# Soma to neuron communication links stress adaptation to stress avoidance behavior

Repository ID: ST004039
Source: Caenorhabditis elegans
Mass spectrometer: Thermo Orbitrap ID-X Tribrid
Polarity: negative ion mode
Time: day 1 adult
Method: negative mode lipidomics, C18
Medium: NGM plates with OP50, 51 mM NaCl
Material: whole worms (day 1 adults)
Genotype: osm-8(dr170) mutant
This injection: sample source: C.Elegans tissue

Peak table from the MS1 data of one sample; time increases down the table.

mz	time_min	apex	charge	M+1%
399.311	9.68	4.2e4	-	-
563.271	9.70	5.6e4	-	-
405.249	9.70	5.4e4	-	-
446.247	9.70	4.8e4	-	-
795.517	9.73	2.2e5	1	61
736.491	9.73	1.6e5	1	56
934.578	9.73	1.2e5	1	59
721.502	9.73	8.1e4	-	-
261.170	9.73	5.5e4	-	-
471.296	9.73	4.5e4	-	-
459.187	9.76	4.7e4	-	-
321.192	9.76	4.6e4	-	-
367.176	9.78	4.3e4	-	-
843.549	9.78	4.1e4	-	-
481.229	9.78	3.9e4	-	-
922.578	9.81	1.6e5	1	49
827.563	9.81	4.0e4	-	-
535.239	9.81	3.8e4	-	-
674.476	9.83	2.3e5	1	37
878.590	9.83	6.2e4	-	-
288.117	9.83	4.1e4	-	-
772.512	9.86	1.9e5	1	46
747.496	9.86	1.6e5	1	57
797.532	9.86	1.3e5	-	-
742.537	9.86	7.0e4	1	41
317.977	9.88	4.5e4	-	-
790.538	9.91	1.2e5	1	46
972.593	9.91	1.0e5	-	-
809.533	9.91	8.8e4	1	63
739.478	9.93	1.4e5	1	52
897.548	9.93	1.2e5	1	57
833.496	9.93	5.9e4	-	-
453.234	9.93	4.8e4	-	-
305.023	9.93	4.6e4	-	-
686.476	9.98	1.7e5	1	59
523.276	9.98	3.7e4	-	-
815.563	10.01	1.3e5	-	-
573.328	10.03	6.4e4	-	-
761.580	10.03	6.4e4	-	-
270.215	10.03	4.2e4	-	-
818.494	10.06	2.5e5	1	45
884.562	10.06	1.3e5	1	43
733.502	10.06	9.6e4	-	-
513.234	10.06	5.2e4	-	-
420.232	10.06	4.2e4	-	-
405.249	10.06	4.0e4	-	-
756.517	10.09	1.2e5	1	60
767.556	10.09	9.9e4	-	-
473.202	10.09	6.8e4	-	-
295.228	10.09	6.4e4	-	-
549.255	10.09	6.4e4	-	-
340.293	10.09	5.9e4	-	-
280.236	10.09	5.6e4	-	-
281.176	10.09	5.2e4	-	-
439.379	10.09	5.1e4	-	-
300.117	10.09	4.1e4	-	-
605.354	10.09	4.0e4	-	-
437.202	10.09	4.0e4	-	-
425.327	10.11	9.9e4	-	-
661.344	10.11	7.6e4	-	-
353.196	10.11	6.5e4	-	-
362.190	10.11	5.8e4	-	-
257.240	10.11	5.6e4	-	-
543.244	10.11	5.6e4	-	-
376.205	10.11	5.2e4	-	-
427.342	10.11	4.7e4	-	-
543.317	10.11	3.9e4	-	-
344.179	10.11	3.7e4	-	-
731.386	10.14	2.1e5	1	48
621.304	10.14	1.9e5	-	-
699.321	10.14	1.5e5	-	-
477.270	10.14	1.4e5	-	-
711.496	10.14	1.3e5	-	-
673.344	10.14	9.2e4	-	-
501.234	10.14	8.6e4	-	-
569.296	10.14	8.5e4	-	-
369.228	10.14	6.6e4	-	-
563.307	10.14	6.1e4	-	-
416.200	10.14	5.8e4	-	-
559.276	10.14	5.8e4	-	-
302.169	10.14	5.7e4	-	-
435.187	10.14	4.9e4	-	-
457.317	10.14	4.6e4	-	-
367.176	10.14	4.6e4	-	-
477.306	10.14	4.2e4	-	-
667.332	10.16	2.2e5	1	55
589.323	10.16	1.2e5	-	-
419.265	10.16	9.3e4	-	-
590.324	10.16	8.7e4	-	-
707.365	10.16	7.7e4	-	-
631.333	10.16	7.4e4	-	-
427.270	10.16	6.4e4	-	-
391.233	10.16	6.4e4	-	-
395.316	10.16	5.9e4	-	-
471.296	10.16	5.5e4	-	-
323.150	10.16	5.4e4	-	-
357.264	10.16	5.4e4	-	-
430.216	10.16	4.8e4	-	-
439.342	10.16	4.8e4	-	-
545.333	10.16	4.5e4	-	-
549.328	10.16	4.2e4	-	-
490.237	10.16	4.1e4	-	-
607.333	10.16	4.1e4	-	-
339.217	10.16	4.0e4	-	-
327.254	10.19	1.8e5	-	-
623.302	10.19	1.0e5	-	-
745.402	10.19	1.0e5	-	-
585.290	10.19	6.4e4	-	-
461.311	10.19	5.3e4	-	-
432.195	10.19	5.0e4	-	-
415.160	10.19	4.9e4	-	-
273.171	10.21	6.2e4	-	-
392.200	10.21	5.1e4	-	-
561.255	10.21	4.2e4	-	-
309.134	10.21	4.0e4	-	-
399.166	10.24	8.2e4	-	-
429.285	10.24	4.3e4	-	-
499.327	10.24	4.0e4	-	-
934.578	10.26	1.6e5	1	69
314.010	10.29	6.3e4	-	-
911.581	10.29	5.5e4	-	-
297.097	10.29	5.3e4	-	-
337.236	10.29	4.9e4	-	-
389.254	10.29	4.5e4	-	-
289.992	10.29	4.2e4	-	-
897.548	10.31	1.6e5	1	65
662.476	10.34	1.7e5	1	34
659.546	10.34	7.7e4	-	-
712.491	10.36	1.9e5	1	44
300.117	10.36	3.8e4	-	-
446.247	10.36	3.7e4	-	-
791.590	10.39	6.2e4	-	-
297.047	10.41	1.1e5	-	-
314.077	10.41	6.8e4	-	-
315.075	10.41	5.1e4	-	-
809.533	10.44	8.7e4	1	55
869.561	10.44	6.6e4	1	71
1030.596	10.44	5.8e4	1	77
849.620	10.47	2.0e5	1	61
760.512	10.47	1.5e5	-	-
409.295	10.47	5.1e4	-	-
459.187	10.47	4.9e4	-	-
787.629	10.49	1.1e5	-	-
575.270	10.52	4.6e4	-	-
393.176	10.52	4.3e4	-	-
700.323	10.54	2.1e5	1	34
598.305	10.54	1.4e5	1	51
467.446	10.54	8.6e4	-	-
872.562	10.54	8.2e4	1	63
436.227	10.54	3.8e4	-	-
309.280	10.54	3.7e4	-	-
910.578	10.57	2.6e5	1	46
831.549	10.57	6.6e4	-	-
416.022	10.57	4.1e4	-	-
477.197	10.57	3.7e4	-	-
814.559	10.59	6.4e4	-	-
776.523	10.59	6.1e4	-	-
273.978	10.59	3.7e4	-	-
885.548	10.62	2.2e5	1	55
485.312	10.62	5.5e4	-	-
321.192	10.62	5.0e4	-	-
402.221	10.62	4.4e4	-	-
571.312	10.62	4.0e4	-	-
474.242	10.64	6.0e4	-	-
589.359	10.64	5.6e4	-	-
543.281	10.64	5.1e4	-	-
404.200	10.64	4.9e4	-	-
617.317	10.64	4.8e4	-	-
433.280	10.64	4.1e4	-	-
536.279	10.64	3.7e4	-	-
878.655	10.67	2.3e5	1	45
795.646	10.67	2.0e5	-	-
410.363	10.67	1.5e5	-	-
391.160	10.67	8.7e4	-	-
799.627	10.67	7.2e4	-	-
782.637	10.67	5.2e4	-	-
392.200	10.67	5.2e4	-	-
479.249	10.67	5.1e4	-	-
547.239	10.67	3.7e4	-	-
798.528	10.69	5.2e4	-	-
543.317	10.69	4.5e4	-	-
445.171	10.69	4.1e4	-	-
782.533	10.69	4.1e4	-	-
737.512	10.72	5.3e4	-	-
289.998	10.72	4.1e4	-	-
747.517	10.74	2.4e5	1	49
785.533	10.74	1.3e5	-	-
662.476	10.74	5.1e4	-	-
797.604	10.74	5.0e4	-	-
647.328	10.74	3.8e4	-	-
744.518	10.77	1.3e5	1	42
254.220	10.77	5.6e4	-	-
770.533	10.80	2.2e5	1	51
820.510	10.80	1.1e5	-	-
362.190	10.80	4.4e4	-	-
898.578	10.82	2.1e5	1	44
664.396	10.82	6.1e4	-	-
819.550	10.82	6.0e4	-	-
281.103	10.82	5.3e4	-	-
587.307	10.82	4.4e4	-	-
